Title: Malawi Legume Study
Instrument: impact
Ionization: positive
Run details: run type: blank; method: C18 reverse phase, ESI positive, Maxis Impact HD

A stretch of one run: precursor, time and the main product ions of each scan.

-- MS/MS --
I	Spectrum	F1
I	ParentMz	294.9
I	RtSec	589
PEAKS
(91.0 | 92),
(126.1 | 5),
(159.0 | 100),
(182.9 | 3),
(227.0 | 36),
(228.0 | 4),
(237.1 | 3),
(293.1 | 3),
(295.2 | 4),
(295.2 | 3)

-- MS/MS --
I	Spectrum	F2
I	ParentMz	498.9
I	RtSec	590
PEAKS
(91.0 | 15),
(159.0 | 19),
(184.9 | 7),
(190.9 | 5),
(203.1 | 7),
(227.0 | 100),
(227.2 | 4),
(228.0 | 8),
(229.0 | 6),
(252.9 | 5),
(298.9 | 5),
(359.2 | 5),
(362.9 | 24),
(430.9 | 6)

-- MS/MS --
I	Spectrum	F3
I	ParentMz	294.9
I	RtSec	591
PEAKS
(91.0 | 92),
(158.9 | 4),
(159.0 | 100),
(161.0 | 4),
(227.0 | 58),
(245.0 | 4),
(293.2 | 4),
(295.2 | 4)

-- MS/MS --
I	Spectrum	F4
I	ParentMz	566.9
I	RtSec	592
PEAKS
(91.0 | 11),
(159.0 | 57),
(181.0 | 8),
(201.0 | 12),
(227.0 | 100),
(282.3 | 8),
(294.9 | 21),
(310.3 | 10),
(362.9 | 86),
(363.9 | 12),
(383.0 | 8),
(425.0 | 10),
(430.9 | 40),
(566.6 | 10)

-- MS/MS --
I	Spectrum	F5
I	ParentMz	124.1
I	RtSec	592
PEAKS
(83.1 | 2),
(91.6 | 2),
(107.0 | 1),
(107.1 | 1),
(116.2 | 2),
(124.0 | 4),
(124.1 | 100)

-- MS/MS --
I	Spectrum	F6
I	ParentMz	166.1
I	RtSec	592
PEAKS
(120.1 | 7),
(123.1 | 5),
(124.1 | 68),
(125.1 | 12),
(126.1 | 9),
(138.1 | 10),
(139.1 | 6),
(148.1 | 4),
(150.1 | 7),
(166.1 | 100),
(166.1 | 14)

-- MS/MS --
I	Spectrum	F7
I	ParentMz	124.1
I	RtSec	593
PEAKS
(82.1 | 1),
(83.1 | 1),
(107.1 | 1),
(124.0 | 4),
(124.1 | 1),
(124.1 | 100)

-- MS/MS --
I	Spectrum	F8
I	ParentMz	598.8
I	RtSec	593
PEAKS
(81.0 | 6),
(91.0 | 36),
(159.0 | 59),
(170.0 | 6),
(189.0 | 6),
(201.0 | 7),
(227.0 | 100),
(294.9 | 26),
(313.2 | 7),
(362.9 | 32),
(430.9 | 7),
(462.8 | 6),
(595.4 | 8),
(598.4 | 6)

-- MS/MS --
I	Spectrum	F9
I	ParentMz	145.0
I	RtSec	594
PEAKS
(122.0 | 100),
(132.0 | 12),
(145.0 | 24)

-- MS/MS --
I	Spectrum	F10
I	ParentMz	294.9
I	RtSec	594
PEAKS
(91.0 | 100),
(92.0 | 7),
(122.3 | 4),
(159.0 | 82),
(225.1 | 4),
(227.0 | 45),
(229.0 | 5),
(255.0 | 4),
(295.0 | 3)

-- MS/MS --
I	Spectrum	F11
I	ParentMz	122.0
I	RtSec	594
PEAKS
(82.1 | 10),
(105.1 | 6),
(122.0 | 100),
(122.1 | 34)

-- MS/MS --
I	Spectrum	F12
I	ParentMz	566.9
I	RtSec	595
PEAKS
(91.0 | 9),
(139.1 | 5),
(159.0 | 22),
(223.0 | 5),
(227.0 | 100),
(229.0 | 5),
(266.0 | 11),
(281.3 | 5),
(282.3 | 11),
(294.9 | 16),
(310.3 | 5),
(362.9 | 37),
(430.9 | 21),
(536.4 | 5)

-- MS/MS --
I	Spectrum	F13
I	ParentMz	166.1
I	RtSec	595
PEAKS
(113.1 | 6),
(124.1 | 100),
(135.1 | 5),
(148.1 | 7),
(166.1 | 54),
(166.1 | 9)

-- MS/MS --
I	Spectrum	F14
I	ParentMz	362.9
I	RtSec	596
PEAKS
(91.0 | 63),
(104.0 | 4),
(123.9 | 4),
(158.9 | 6),
(159.0 | 67),
(167.0 | 3),
(227.0 | 100),
(245.0 | 4),
(297.0 | 3),
(361.1 | 9),
(361.3 | 3)

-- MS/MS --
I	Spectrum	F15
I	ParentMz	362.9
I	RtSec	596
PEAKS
(91.0 | 49),
(137.1 | 3),
(159.0 | 66),
(171.0 | 3),
(226.9 | 6),
(227.0 | 100),
(228.0 | 5),
(361.2 | 3),
(363.2 | 4)

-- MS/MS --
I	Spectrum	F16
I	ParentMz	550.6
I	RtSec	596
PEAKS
(81.0 | 5),
(91.0 | 3),
(108.0 | 2),
(148.9 | 3),
(184.9 | 3),
(216.9 | 2),
(243.9 | 3),
(277.2 | 2),
(298.3 | 4),
(298.4 | 9),
(298.7 | 2),
(351.0 | 2),
(550.6 | 4),
(550.6 | 100)

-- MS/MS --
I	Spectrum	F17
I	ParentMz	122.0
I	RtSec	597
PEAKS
(92.5 | 6),
(92.9 | 6),
(103.0 | 5),
(104.0 | 4),
(110.0 | 6),
(122.0 | 100),
(122.1 | 6)

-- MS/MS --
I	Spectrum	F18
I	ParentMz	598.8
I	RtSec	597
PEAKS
(91.0 | 10),
(135.0 | 4),
(157.0 | 5),
(159.0 | 21),
(171.0 | 5),
(212.0 | 5),
(227.0 | 100),
(295.0 | 6),
(362.9 | 18),
(394.9 | 7),
(430.9 | 8),
(596.4 | 6),
(596.6 | 7),
(597.0 | 8)

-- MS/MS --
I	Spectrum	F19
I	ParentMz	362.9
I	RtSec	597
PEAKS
(91.0 | 72),
(159.0 | 67),
(160.0 | 3),
(197.0 | 5),
(225.5 | 3),
(227.0 | 100),
(227.0 | 4),
(260.1 | 3),
(319.0 | 3),
(361.1 | 5),
(361.2 | 5),
(361.2 | 4)

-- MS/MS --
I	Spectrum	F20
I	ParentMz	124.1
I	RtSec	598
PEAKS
(83.1 | 2),
(107.1 | 1),
(108.9 | 1),
(120.0 | 1),
(124.0 | 3),
(124.1 | 1),
(124.1 | 100)

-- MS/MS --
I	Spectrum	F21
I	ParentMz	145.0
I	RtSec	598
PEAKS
(122.0 | 100),
(124.0 | 6),
(132.0 | 12),
(145.0 | 19)

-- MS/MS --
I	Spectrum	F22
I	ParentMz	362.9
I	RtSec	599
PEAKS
(91.0 | 88),
(159.0 | 64),
(161.0 | 3),
(185.1 | 4),
(227.0 | 100),
(294.9 | 8),
(318.3 | 4),
(361.1 | 11),
(361.3 | 3)

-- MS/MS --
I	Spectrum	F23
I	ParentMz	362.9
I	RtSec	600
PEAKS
(91.0 | 76),
(92.0 | 3),
(159.0 | 83),
(177.0 | 3),
(226.2 | 4),
(227.0 | 100),
(227.0 | 4),
(227.9 | 3),
(228.0 | 4),
(246.2 | 3),
(361.1 | 8)

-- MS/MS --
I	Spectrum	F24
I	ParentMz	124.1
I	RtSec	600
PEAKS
(84.0 | 1),
(84.1 | 1),
(84.1 | 1),
(97.1 | 1),
(107.1 | 1),
(120.0 | 1),
(122.0 | 1),
(124.0 | 7),
(124.1 | 100)

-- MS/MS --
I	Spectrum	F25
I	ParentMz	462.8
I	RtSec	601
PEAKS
(91.0 | 59),
(121.0 | 4),
(159.0 | 82),
(227.0 | 100),
(228.0 | 6),
(257.0 | 4),
(259.0 | 4),
(309.1 | 3),
(326.9 | 9),
(350.8 | 3),
(378.9 | 4),
(396.0 | 4),
(435.2 | 4),
(443.0 | 3)

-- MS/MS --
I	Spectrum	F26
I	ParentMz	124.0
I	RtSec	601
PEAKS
(83.1 | 1),
(108.1 | 1),
(123.9 | 1),
(124.0 | 6),
(124.0 | 1),
(124.1 | 100)

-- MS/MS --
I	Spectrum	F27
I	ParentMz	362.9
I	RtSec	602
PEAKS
(91.0 | 72),
(159.0 | 67),
(226.9 | 3),
(227.0 | 100),
(228.0 | 5),
(289.2 | 3),
(294.9 | 5),
(317.3 | 3),
(361.1 | 4),
(361.2 | 3),
(363.1 | 3)

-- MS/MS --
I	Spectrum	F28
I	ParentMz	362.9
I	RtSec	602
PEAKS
(91.0 | 53),
(91.0 | 3),
(158.9 | 3),
(159.0 | 57),
(227.0 | 100)

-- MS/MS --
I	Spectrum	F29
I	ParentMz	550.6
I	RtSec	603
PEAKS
(121.0 | 4),
(140.1 | 6),
(147.0 | 4),
(216.9 | 3),
(227.0 | 3),
(243.9 | 3),
(284.8 | 4),
(298.4 | 7),
(326.9 | 4),
(345.2 | 4),
(352.2 | 4),
(352.8 | 3),
(483.0 | 4),
(550.6 | 100)

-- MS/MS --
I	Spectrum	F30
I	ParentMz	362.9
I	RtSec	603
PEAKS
(91.0 | 75),
(153.5 | 3),
(159.0 | 64),
(227.0 | 100),
(228.0 | 3),
(361.2 | 4),
(361.4 | 4),
(363.2 | 3)

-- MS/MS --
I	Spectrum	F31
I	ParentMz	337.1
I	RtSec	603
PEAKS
(123.0 | 7),
(133.0 | 6),
(134.0 | 5),
(135.0 | 10),
(199.0 | 10),
(200.9 | 7),
(203.1 | 5),
(266.1 | 8),
(275.2 | 6),
(288.9 | 7),
(335.2 | 5),
(337.1 | 100),
(337.2 | 7),
(337.2 | 18)

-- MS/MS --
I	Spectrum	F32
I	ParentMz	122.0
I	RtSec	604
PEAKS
(106.1 | 11),
(122.0 | 100),
(122.1 | 22)

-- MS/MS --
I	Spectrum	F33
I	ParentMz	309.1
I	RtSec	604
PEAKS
(91.0 | 20),
(108.0 | 6),
(117.0 | 8),
(173.0 | 6),
(175.0 | 6),
(183.0 | 6),
(196.0 | 7),
(196.1 | 6),
(215.0 | 7),
(241.0 | 9),
(241.0 | 6),
(264.0 | 6),
(307.2 | 11),
(309.1 | 100)

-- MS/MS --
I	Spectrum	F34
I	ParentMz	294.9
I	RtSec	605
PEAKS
(91.0 | 100),
(109.0 | 6),
(159.0 | 68),
(227.0 | 64),
(228.0 | 5),
(295.2 | 4)

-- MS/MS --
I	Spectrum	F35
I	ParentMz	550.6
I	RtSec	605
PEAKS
(91.0 | 2),
(227.0 | 9),
(243.9 | 2),
(298.3 | 11),
(313.0 | 2),
(348.9 | 2),
(372.9 | 2),
(388.9 | 2),
(417.2 | 2),
(548.0 | 3),
(548.3 | 2),
(548.5 | 3),
(550.5 | 2),
(550.6 | 100)

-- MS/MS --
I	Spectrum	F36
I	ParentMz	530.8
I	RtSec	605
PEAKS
(91.0 | 25),
(159.0 | 33),
(163.9 | 4),
(174.7 | 6),
(216.9 | 5),
(227.0 | 100),
(228.0 | 8),
(251.1 | 5),
(328.9 | 7),
(362.9 | 11),
(423.0 | 5),
(529.3 | 5),
(529.3 | 6),
(531.0 | 4)

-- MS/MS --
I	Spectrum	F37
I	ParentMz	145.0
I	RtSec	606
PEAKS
(122.0 | 100),
(124.0 | 4),
(132.0 | 12),
(145.0 | 36)

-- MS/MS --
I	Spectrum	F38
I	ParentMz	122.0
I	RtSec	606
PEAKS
(121.0 | 6),
(121.1 | 6),
(121.5 | 5),
(122.0 | 100),
(122.1 | 6),
(122.1 | 26)

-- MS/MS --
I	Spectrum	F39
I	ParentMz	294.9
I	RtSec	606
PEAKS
(91.0 | 100),
(158.9 | 6),
(159.0 | 77),
(161.0 | 3),
(177.0 | 3),
(227.0 | 65),
(228.0 | 3)

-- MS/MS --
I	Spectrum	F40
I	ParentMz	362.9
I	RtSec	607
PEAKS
(91.0 | 56),
(92.0 | 3),
(159.0 | 72),
(227.0 | 100),
(319.1 | 3),
(361.1 | 4),
(361.2 | 4)

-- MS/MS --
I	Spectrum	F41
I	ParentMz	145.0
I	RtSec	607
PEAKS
(122.0 | 100),
(123.0 | 4),
(124.0 | 5),
(132.0 | 17),
(145.0 | 36)

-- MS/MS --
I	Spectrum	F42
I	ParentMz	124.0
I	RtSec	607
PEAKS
(83.1 | 1),
(124.0 | 4),
(124.0 | 3),
(124.1 | 100),
(124.2 | 1)

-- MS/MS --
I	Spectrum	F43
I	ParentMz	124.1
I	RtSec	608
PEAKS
(82.1 | 1),
(83.1 | 2),
(106.0 | 1),
(124.0 | 7),
(124.1 | 100),
(124.1 | 1),
(124.3 | 1)

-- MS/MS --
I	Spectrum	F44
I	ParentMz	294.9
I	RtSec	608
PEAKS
(91.0 | 100),
(159.0 | 83),
(227.0 | 43),
(228.0 | 4)

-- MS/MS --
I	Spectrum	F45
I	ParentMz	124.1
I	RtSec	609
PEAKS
(83.1 | 1),
(106.1 | 1),
(106.3 | 1),
(107.1 | 1),
(120.9 | 1),
(124.0 | 4),
(124.0 | 2),
(124.1 | 100)

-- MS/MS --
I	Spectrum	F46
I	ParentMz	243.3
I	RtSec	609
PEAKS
(85.1 | 16),
(86.1 | 11),
(91.0 | 31),
(108.0 | 82),
(118.1 | 19),
(126.0 | 12),
(148.1 | 19),
(166.8 | 15),
(179.9 | 24),
(185.9 | 12),
(199.0 | 25),
(226.2 | 17),
(243.1 | 12),
(243.3 | 100)

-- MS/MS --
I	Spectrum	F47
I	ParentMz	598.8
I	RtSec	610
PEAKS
(91.0 | 8),
(159.0 | 40),
(191.2 | 7),
(226.8 | 6),
(227.0 | 100),
(228.0 | 9),
(256.0 | 6),
(269.1 | 7),
(276.0 | 6),
(294.9 | 13),
(362.9 | 41),
(383.0 | 7),
(430.9 | 18),
(457.2 | 6)

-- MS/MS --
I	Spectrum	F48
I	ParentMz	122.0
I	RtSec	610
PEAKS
(122.0 | 100),
(122.1 | 8),
(122.1 | 31)

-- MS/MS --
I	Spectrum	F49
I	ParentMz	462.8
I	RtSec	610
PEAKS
(91.0 | 45),
(92.0 | 5),
(109.0 | 4),
(159.0 | 56),
(198.0 | 4),
(227.0 | 100),
(229.0 | 8),
(230.0 | 4),
(257.0 | 7),
(259.0 | 5),
(326.9 | 6),
(399.3 | 4),
(421.0 | 5),
(460.8 | 4)

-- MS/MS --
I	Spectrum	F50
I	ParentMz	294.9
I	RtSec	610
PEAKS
(91.0 | 100),
(159.0 | 81),
(227.0 | 71),
(295.2 | 4)

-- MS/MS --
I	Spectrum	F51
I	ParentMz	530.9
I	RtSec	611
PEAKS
(91.0 | 36),
(143.7 | 6),
(159.0 | 39),
(226.4 | 4),
(226.7 | 4),
(226.9 | 7),
(227.0 | 100),
(259.0 | 5),
(273.0 | 4),
(297.0 | 3),
(326.0 | 4),
(329.0 | 4),
(362.9 | 6),
(461.0 | 4)

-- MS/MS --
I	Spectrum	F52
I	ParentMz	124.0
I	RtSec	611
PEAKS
(83.1 | 2),
(83.2 | 2),
(107.1 | 1),
(108.1 | 1),
(119.5 | 2),
(124.0 | 3),
(124.0 | 2),
(124.1 | 100)

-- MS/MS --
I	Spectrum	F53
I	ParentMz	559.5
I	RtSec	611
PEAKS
(81.0 | 10),
(133.0 | 7),
(159.0 | 27),
(184.9 | 8),
(201.0 | 12),
(207.0 | 7),
(227.0 | 35),
(282.3 | 8),
(352.9 | 16),
(420.9 | 11),
(515.3 | 9),
(557.3 | 7),
(559.4 | 44),
(559.5 | 100)

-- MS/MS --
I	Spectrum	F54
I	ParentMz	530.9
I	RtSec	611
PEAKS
(91.0 | 18),
(122.9 | 4),
(123.0 | 4),
(131.0 | 4),
(159.0 | 32),
(190.0 | 7),
(227.0 | 100),
(229.0 | 5),
(326.9 | 6),
(336.9 | 6),
(394.1 | 4),
(444.6 | 4),
(465.2 | 4),
(531.0 | 5)

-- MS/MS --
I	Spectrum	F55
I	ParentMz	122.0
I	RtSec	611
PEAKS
(101.0 | 5),
(122.0 | 100),
(122.1 | 38)

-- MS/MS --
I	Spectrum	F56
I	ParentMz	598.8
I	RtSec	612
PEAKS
(91.0 | 7),
(91.0 | 22),
(147.0 | 6),
(159.0 | 39),
(222.9 | 5),
(227.0 | 100),
(294.9 | 25),
(325.0 | 5),
(327.0 | 5),
(362.9 | 25),
(405.0 | 5),
(430.9 | 23),
(435.0 | 6),
(530.9 | 5)

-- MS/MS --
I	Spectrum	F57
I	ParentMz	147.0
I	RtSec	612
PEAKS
(122.0 | 12),
(124.0 | 100),
(134.0 | 15),
(147.0 | 38)

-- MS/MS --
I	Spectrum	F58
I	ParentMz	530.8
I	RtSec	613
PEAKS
(91.0 | 17),
(159.0 | 27),
(227.0 | 100),
(228.0 | 4),
(294.9 | 5),
(487.0 | 4)

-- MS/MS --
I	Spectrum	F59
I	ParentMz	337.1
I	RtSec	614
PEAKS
(135.0 | 8),
(136.9 | 14),
(137.0 | 14),
(137.1 | 8),
(199.0 | 7),
(201.0 | 9),
(242.1 | 6),
(253.0 | 9),
(267.1 | 9),
(269.0 | 11),
(279.1 | 6),
(321.1 | 13),
(337.1 | 100),
(337.2 | 12)

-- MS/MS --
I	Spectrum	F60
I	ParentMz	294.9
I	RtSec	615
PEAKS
(81.2 | 4),
(91.0 | 100),
(159.0 | 72),
(227.0 | 53),
(237.1 | 3),
(295.2 | 5)

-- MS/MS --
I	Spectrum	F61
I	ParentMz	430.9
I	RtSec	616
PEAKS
(91.0 | 21),
(159.0 | 20),
(226.9 | 4),
(227.0 | 100),
(228.0 | 3),
(229.0 | 3),
(362.9 | 4),
(429.3 | 3)

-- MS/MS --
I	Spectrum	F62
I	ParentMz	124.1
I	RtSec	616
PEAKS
(83.1 | 1),
(84.1 | 1),
(101.0 | 1),
(106.1 | 1),
(124.0 | 7),
(124.1 | 100)

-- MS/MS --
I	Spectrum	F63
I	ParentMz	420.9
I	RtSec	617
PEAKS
(91.0 | 29),
(121.0 | 9),
(151.0 | 8),
(159.0 | 13),
(190.9 | 8),
(216.9 | 42),
(217.9 | 11),
(218.9 | 9),
(222.1 | 12),
(226.9 | 10),
(227.0 | 20),
(419.2 | 17),
(421.0 | 16),
(421.2 | 100)

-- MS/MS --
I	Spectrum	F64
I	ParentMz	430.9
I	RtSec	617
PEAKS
(91.0 | 21),
(159.0 | 43),
(226.9 | 5),
(227.0 | 100),
(362.9 | 4),
(429.3 | 6)

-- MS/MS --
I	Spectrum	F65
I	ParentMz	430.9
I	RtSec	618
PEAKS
(91.0 | 38),
(159.0 | 29),
(160.0 | 4),
(226.9 | 5),
(227.0 | 100),
(228.0 | 3),
(429.3 | 5)

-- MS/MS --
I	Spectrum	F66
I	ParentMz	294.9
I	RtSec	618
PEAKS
(91.0 | 100),
(159.0 | 96),
(227.0 | 58)

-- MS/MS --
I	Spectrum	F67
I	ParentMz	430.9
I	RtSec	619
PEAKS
(91.0 | 23),
(159.0 | 24),
(227.0 | 100),
(294.9 | 5)

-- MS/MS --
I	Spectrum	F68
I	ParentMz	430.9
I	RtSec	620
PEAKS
(91.0 | 37),
(159.0 | 18),
(227.0 | 100),
(228.0 | 4),
(362.9 | 4)

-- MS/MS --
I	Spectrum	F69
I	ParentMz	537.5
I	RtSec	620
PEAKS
(159.0 | 9),
(163.0 | 10),
(201.0 | 15),
(227.0 | 10),
(264.0 | 10),
(281.3 | 23),
(282.3 | 100),
(283.3 | 22),
(284.3 | 11),
(299.3 | 21),
(300.3 | 10),
(336.9 | 18),
(535.4 | 10),
(537.5 | 51)

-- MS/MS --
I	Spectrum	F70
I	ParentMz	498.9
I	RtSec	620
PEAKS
(91.0 | 22),
(158.7 | 4),
(159.0 | 24),
(213.0 | 3),
(226.9 | 7),
(227.0 | 100),
(294.9 | 6),
(362.9 | 13),
(363.0 | 3),
(430.9 | 3)

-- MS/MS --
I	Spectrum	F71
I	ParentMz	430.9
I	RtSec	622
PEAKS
(91.0 | 33),
(159.0 | 26),
(227.0 | 100),
(362.9 | 9),
(429.3 | 3),
(429.4 | 3)

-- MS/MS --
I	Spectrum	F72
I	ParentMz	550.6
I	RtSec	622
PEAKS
(131.0 | 3),
(209.0 | 4),
(249.6 | 2),
(292.1 | 3),
(297.3 | 2),
(298.3 | 13),
(345.0 | 3),
(411.0 | 3),
(413.2 | 3),
(417.1 | 2),
(530.2 | 3),
(548.4 | 5),
(550.5 | 3),
(550.6 | 100)

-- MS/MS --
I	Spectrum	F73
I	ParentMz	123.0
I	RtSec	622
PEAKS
(83.1 | 7),
(123.1 | 10),
(123.1 | 100)

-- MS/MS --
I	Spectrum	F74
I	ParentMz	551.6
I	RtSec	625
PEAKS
(91.0 | 9),
(109.1 | 6),
(133.5 | 7),
(144.0 | 6),
(212.1 | 7),
(216.9 | 17),
(227.0 | 13),
(298.4 | 41),
(299.3 | 7),
(316.7 | 7),
(348.1 | 7),
(486.1 | 7),
(551.5 | 7),
(551.6 | 100)

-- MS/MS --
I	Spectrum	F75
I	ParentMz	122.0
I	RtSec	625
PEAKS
(121.9 | 7),
(122.0 | 100),
(122.1 | 11),
(122.1 | 12)

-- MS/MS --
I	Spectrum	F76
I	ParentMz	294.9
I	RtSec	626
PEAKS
(91.0 | 4),
(91.0 | 100),
(109.0 | 6),
(159.0 | 97),
(161.0 | 4),
(226.9 | 5),
(227.0 | 70),
(249.2 | 4),
(293.1 | 4),
(295.2 | 3)

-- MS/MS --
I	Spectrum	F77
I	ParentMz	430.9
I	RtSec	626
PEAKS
(91.0 | 32),
(159.0 | 26),
(227.0 | 100),
(228.0 | 5),
(429.4 | 3)

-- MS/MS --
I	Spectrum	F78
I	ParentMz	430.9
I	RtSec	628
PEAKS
(91.0 | 25),
(159.0 | 27),
(226.9 | 5),
(227.0 | 100),
(362.9 | 4),
(429.3 | 4),
(429.3 | 6)

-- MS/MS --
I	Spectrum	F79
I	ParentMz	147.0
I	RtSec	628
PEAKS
(122.0 | 3),
(123.0 | 5),
(123.1 | 4),
(123.9 | 6),
(124.0 | 100),
(134.0 | 19),
(147.0 | 44)

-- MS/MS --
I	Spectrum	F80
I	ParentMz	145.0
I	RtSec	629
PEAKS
(122.0 | 100),
(124.0 | 4),
(132.0 | 10),
(145.0 | 28)

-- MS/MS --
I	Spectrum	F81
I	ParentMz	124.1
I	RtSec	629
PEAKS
(83.1 | 3),
(84.1 | 1),
(124.0 | 4),
(124.1 | 1),
(124.1 | 100)

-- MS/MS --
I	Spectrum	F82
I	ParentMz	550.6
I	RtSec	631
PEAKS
(90.2 | 2),
(91.0 | 2),
(208.5 | 3),
(227.0 | 2),
(241.2 | 2),
(283.0 | 3),
(298.3 | 13),
(299.4 | 2),
(313.2 | 3),
(437.3 | 2),
(482.2 | 2),
(531.3 | 3),
(545.9 | 3),
(550.6 | 100)
